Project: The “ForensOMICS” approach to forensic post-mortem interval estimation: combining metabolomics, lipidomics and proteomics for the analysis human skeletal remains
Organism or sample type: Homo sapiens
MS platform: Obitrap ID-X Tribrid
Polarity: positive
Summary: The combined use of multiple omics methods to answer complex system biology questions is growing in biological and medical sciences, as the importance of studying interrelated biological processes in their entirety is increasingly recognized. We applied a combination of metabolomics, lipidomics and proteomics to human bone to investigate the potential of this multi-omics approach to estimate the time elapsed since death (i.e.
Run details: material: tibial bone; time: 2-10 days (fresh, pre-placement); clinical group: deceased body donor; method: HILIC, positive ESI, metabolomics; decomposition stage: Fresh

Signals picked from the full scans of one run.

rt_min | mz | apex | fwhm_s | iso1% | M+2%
8.54 | 549.4142 | 1.5e5 | 42 | 27 | -
8.54 | 791.5576 | 1.5e5 | 8 | - | -
8.54 | 593.9420 | 1.4e5 | 25 | 47 | -
8.54 | 579.4245 | 1.3e5 | 26 | - | -
8.54 | 557.4113 | 1.1e5 | 26 | - | -
8.54 | 814.0723 | 1.0e5 | 8 | 17 | -
8.54 | 755.5291 | 9.3e4 | 22 | 98 | -
8.54 | 535.3984 | 8.9e4 | 26 | - | -
8.54 | 512.2453 | 8.6e4 | 5 | - | -
8.54 | 413.2501 | 7.6e4 | 5 | - | -
8.54 | 638.4696 | 7.5e4 | 16 | - | -
8.54 | 337.1859 | 6.3e4 | 9 | - | -
8.54 | 284.2058 | 6.2e4 | 13 | - | -
8.54 | 696.4355 | 5.9e4 | 42 | 48 | -
8.54 | 948.7165 | 5.8e4 | 11 | - | -
8.54 | 196.1050 | 5.8e4 | 5 | - | -
8.54 | 287.1817 | 5.7e4 | 11 | - | -
8.54 | 596.3028 | 5.6e4 | 5 | - | -
8.55 | 476.3054 | 1.7e5 | 43 | 27 | -
8.55 | 144.9816 | 1.7e5 | 30 | - | -
8.55 | 244.1647 | 1.2e5 | 3 | - | -
8.55 | 527.9030 | 8.0e4 | 9 | - | -
8.55 | 734.0178 | 8.0e4 | 23 | - | -
8.55 | 643.4041 | 7.8e4 | 11 | - | -
8.55 | 777.5419 | 6.8e4 | 9 | 61 | -
8.55 | 904.6902 | 6.6e4 | 9 | - | -
8.55 | 384.2350 | 6.5e4 | 5 | - | -
8.55 | 173.4590 | 1.1e5 | 2 | - | -
8.56 | 104.1066 | 1.7e5 | 2 | - | -
8.56 | 631.2793 | 7.4e4 | 4 | 31 | -
8.57 | 538.2605 | 1.5e5 | 5 | 25 | -
8.57 | 609.2971 | 1.4e5 | 5 | 28 | -
8.57 | 560.2423 | 6.6e4 | 5 | - | -
8.58 | 345.1437 | 7.3e4 | 4 | - | -
8.58 | 313.1972 | 6.7e4 | 5 | - | -
8.59 | 583.2819 | 7.4e4 | 5 | 30 | -
8.60 | 173.4602 | 1.7e5 | 2 | - | -
8.60 | 441.2083 | 5.8e4 | 6 | - | -
8.62 | 313.1859 | 9.8e4 | 6 | - | -
8.62 | 130.0858 | 5.9e4 | 6 | - | -
8.63 | 342.2126 | 1.4e5 | 7 | 20 | -
8.63 | 364.1949 | 7.1e4 | 6 | - | -
8.65 | 537.2650 | 7.0e4 | 6 | - | -
8.66 | 189.1227 | 1.2e5 | 7 | - | -
8.66 | 230.1572 | 9.8e4 | 16 | - | -
8.66 | 271.1754 | 8.6e4 | 4 | - | -
8.67 | 117.1381 | 1.2e5 | 11 | - | -
8.68 | 245.1599 | 2.1e5 | 4 | 10 | -
8.68 | 115.0860 | 1.2e5 | 2 | - | -
8.68 | 113.1068 | 7.1e4 | 3 | - | -
8.68 | 267.1420 | 6.8e4 | 7 | - | -
8.69 | 385.1712 | 1.3e5 | 4 | - | -
8.69 | 173.4601 | 1.0e5 | 5 | - | -
8.69 | 157.0966 | 5.7e4 | 5 | - | -
8.70 | 117.1017 | 1.2e5 | 4 | - | -
8.71 | 241.1537 | 1.9e5 | 7 | 15 | -
8.71 | 216.1335 | 6.0e4 | 6 | - | -
8.72 | 115.0861 | 2.0e5 | 4 | - | -
8.72 | 328.1965 | 1.0e5 | 4 | - | -
8.72 | 159.1122 | 8.2e4 | 5 | - | -
8.73 | 113.1068 | 2.0e5 | 5 | - | -
8.73 | 388.2536 | 2.0e5 | 42 | 15 | -
8.73 | 344.2272 | 1.5e5 | 13 | - | -
8.73 | 320.1706 | 1.0e5 | 4 | - | -
8.73 | 383.2283 | 7.2e4 | 6 | - | -
8.73 | 160.1075 | 5.6e4 | 5 | - | -
8.74 | 167.0808 | 1.1e5 | 4 | - | -
8.74 | 350.1789 | 1.1e5 | 3 | - | -
8.75 | 538.2605 | 9.0e4 | 5 | 22 | -
8.75 | 188.1387 | 6.2e4 | 4 | - | -
8.76 | 432.2793 | 2.0e5 | 42 | - | -
8.76 | 339.2018 | 1.3e5 | 9 | 22 | -
8.76 | 104.1065 | 1.1e5 | 2 | - | -
8.76 | 125.9857 | 1.1e5 | 35 | - | -
8.76 | 306.8924 | 9.7e4 | 15 | - | -
8.76 | 143.9584 | 6.4e4 | 8 | - | -
8.77 | 118.0857 | 3.3e5 | 6 | - | -
8.77 | 447.2318 | 1.0e5 | 6 | - | -
8.77 | 425.2499 | 9.5e4 | 6 | - | -
8.77 | 356.2283 | 9.1e4 | 6 | 18 | -
8.77 | 384.2347 | 7.1e4 | 3 | - | -
8.78 | 138.0544 | 1.0e5 | 4 | - | -
8.78 | 422.1639 | 6.3e4 | 4 | - | -
8.79 | 400.1819 | 9.5e4 | 4 | - | -
8.79 | 175.1183 | 5.9e4 | 5 | - | -
8.80 | 257.1599 | 1.9e5 | 4 | 12 | -
8.80 | 313.1972 | 7.9e4 | 5 | - | -
8.81 | 186.9803 | 5.9e4 | 9 | - | -
8.83 | 316.1968 | 5.5e4 | 4 | - | -
8.84 | 242.1490 | 1.5e5 | 5 | 18 | -
8.84 | 259.1755 | 6.3e4 | 6 | - | -
8.86 | 117.1381 | 1.4e5 | 10 | - | -
8.86 | 228.1446 | 1.1e5 | 4 | - | -
8.86 | 223.1069 | 9.2e4 | 5 | - | -
8.86 | 276.1366 | 7.0e4 | 5 | - | -
8.86 | 421.2160 | 5.6e4 | 4 | - | -
8.89 | 279.1417 | 2.3e5 | 5 | 10 | -
8.89 | 126.0544 | 2.0e5 | 4 | - | -
8.89 | 272.1594 | 1.7e5 | 4 | - | -
8.89 | 157.0965 | 1.7e5 | 4 | - | -
8.89 | 220.9337 | 5.7e4 | 13 | - | -
8.89 | 288.9209 | 1.3e5 | 5 | - | -
8.89 | 216.9219 | 1.1e5 | 5 | - | -
8.89 | 267.1420 | 7.7e4 | 6 | - | -
8.89 | 352.8967 | 5.7e4 | 4 | - | -
8.90 | 281.9035 | 2.0e5 | 5 | - | -
8.90 | 349.8911 | 1.0e5 | 8 | - | -
8.90 | 488.8709 | 7.1e4 | 3 | - | -
8.91 | 621.8395 | 1.4e5 | 3 | - | -
8.91 | 417.8785 | 1.3e5 | 4 | - | -
8.91 | 553.8524 | 1.3e5 | 4 | - | -
8.91 | 757.8140 | 9.7e4 | 5 | - | -
8.91 | 556.8577 | 6.8e4 | 4 | - | -
8.91 | 689.8266 | 6.0e4 | 5 | - | -
8.94 | 299.1815 | 4.1e5 | 6 | - | -
8.94 | 393.2089 | 1.6e5 | 7 | - | -
8.94 | 217.1040 | 1.2e5 | 8 | - | -
8.94 | 771.3500 | 1.2e5 | 6 | - | -
8.94 | 261.1299 | 7.9e4 | 8 | - | -
8.94 | 212.1134 | 5.6e4 | 3 | - | -
8.94 | 370.2193 | 5.6e4 | 4 | - | -
8.95 | 287.1816 | 2.4e5 | 3 | 13 | -
8.95 | 477.2420 | 2.2e5 | 4 | 24 | -
8.95 | 907.3241 | 1.8e5 | 6 | 143 | -
8.95 | 975.3116 | 1.8e5 | 6 | 107 | -
8.95 | 205.0689 | 1.7e5 | 3 | - | -
8.95 | 941.3180 | 1.7e5 | 6 | 12 | -
8.95 | 126.0545 | 1.6e5 | 4 | - | -
8.95 | 435.2316 | 1.3e5 | 3 | 18 | 83
8.95 | 131.0810 | 1.3e5 | 4 | - | -
8.95 | 349.1825 | 1.3e5 | 6 | - | -
8.95 | 173.4602 | 1.0e5 | 4 | - | -
8.95 | 226.1655 | 9.2e4 | 4 | - | -
8.95 | 481.2607 | 8.7e4 | 7 | 30 | -
8.95 | 376.1949 | 8.3e4 | 3 | - | -
8.95 | 560.2422 | 7.2e4 | 3 | - | -
8.95 | 420.1847 | 7.1e4 | 3 | - | -
8.95 | 140.0677 | 7.0e4 | 6 | - | -
8.95 | 359.2395 | 6.9e4 | 3 | - | -
8.95 | 173.0778 | 6.7e4 | 7 | - | -
8.95 | 449.2109 | 6.6e4 | 4 | - | -
8.95 | 421.2163 | 5.9e4 | 4 | - | -
8.95 | 281.1575 | 5.6e4 | 3 | - | -
8.96 | 736.8549 | 3.4e5 | 6 | 9 | -
8.96 | 873.3303 | 2.2e5 | 6 | 54 | -
8.96 | 489.2055 | 1.8e5 | 3 | 18 | -
8.96 | 167.0785 | 1.7e5 | 6 | - | -
8.96 | 489.2420 | 1.6e5 | 4 | 21 | -
8.96 | 839.3368 | 1.6e5 | 6 | 156 | -
8.96 | 805.3433 | 1.6e5 | 6 | - | -
8.96 | 324.1632 | 1.5e5 | 4 | - | -
8.96 | 518.2683 | 1.3e5 | 4 | 26 | -
8.96 | 305.1562 | 1.2e5 | 6 | - | -
8.96 | 447.2316 | 1.1e5 | 4 | 18 | -
8.96 | 525.2862 | 9.8e4 | 5 | 15 | -
8.96 | 737.3570 | 9.0e4 | 6 | - | -
8.96 | 212.0998 | 8.4e4 | 4 | - | -
8.96 | 465.2440 | 8.2e4 | 4 | 27 | -
8.96 | 657.3638 | 6.4e4 | 2 | - | -
8.96 | 569.3125 | 5.9e4 | 7 | - | -
8.97 | 668.8679 | 6.6e4 | 4 | - | -
8.98 | 357.1527 | 1.9e5 | 3 | 19 | -
8.98 | 380.1899 | 8.1e4 | 4 | - | -
8.98 | 688.3005 | 5.9e4 | 4 | - | -
8.99 | 253.1262 | 2.7e5 | 3 | 9 | -
8.99 | 364.1946 | 7.2e4 | 4 | - | -
8.99 | 265.1262 | 6.8e4 | 3 | - | -
8.99 | 492.2529 | 5.8e4 | 3 | - | -
9.00 | 188.1386 | 8.5e4 | 3 | - | -
9.00 | 299.2180 | 7.5e4 | 3 | - | -
9.00 | 273.0948 | 6.0e4 | 4 | - | -
9.02 | 118.0857 | 2.9e5 | 3 | - | -
9.04 | 313.1971 | 1.5e5 | 5 | 16 | -
9.04 | 608.8748 | 9.0e4 | 6 | - | -
9.04 | 692.8322 | 6.2e4 | 4 | - | -
9.05 | 126.0544 | 2.0e5 | 7 | - | -
9.05 | 420.8841 | 8.1e4 | 5 | - | -
9.05 | 298.0238 | 6.7e4 | 4 | - | -
9.05 | 556.8576 | 6.6e4 | 4 | - | -
9.05 | 624.8448 | 6.6e4 | 4 | - | -
9.05 | 424.8959 | 6.2e4 | 5 | - | -
9.05 | 328.1966 | 6.2e4 | 6 | - | -
9.05 | 440.2491 | 6.0e4 | 6 | - | -
9.05 | 352.8966 | 5.6e4 | 5 | - | -
9.05 | 281.9035 | 2.3e5 | 6 | - | -
9.05 | 349.8911 | 1.7e5 | 3 | - | -
9.05 | 417.8784 | 1.5e5 | 3 | - | -
9.05 | 173.4597 | 1.2e5 | 2 | - | -
9.05 | 162.0495 | 1.0e5 | 4 | - | -
9.05 | 306.8935 | 9.9e4 | 5 | - | -
9.05 | 314.1335 | 9.0e4 | 6 | - | -
9.05 | 463.1902 | 8.6e4 | 5 | 27 | -
9.05 | 272.1595 | 8.0e4 | 3 | - | -
9.05 | 665.4167 | 5.8e4 | 6 | - | -
9.06 | 158.0918 | 7.0e4 | 5 | - | -
9.06 | 441.2081 | 6.3e4 | 5 | - | -
9.06 | 352.9772 | 5.7e4 | 5 | - | -
9.09 | 141.0653 | 1.4e5 | 5 | - | -
9.09 | 363.1994 | 7.0e4 | 3 | - | -
9.10 | 323.1678 | 2.6e5 | 5 | 13 | -
